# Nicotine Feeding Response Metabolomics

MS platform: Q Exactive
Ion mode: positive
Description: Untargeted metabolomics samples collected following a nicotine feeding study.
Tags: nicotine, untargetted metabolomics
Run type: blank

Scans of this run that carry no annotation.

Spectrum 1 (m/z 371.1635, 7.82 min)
371.1629  100.0%
73.0289  13.1%
133.0863  8.2%
284.1022  7.7%
89.0598  6.8%
184.7892  6.4%
91.8901  6.1%
153.8549  5.8%
56.9873  5.5%
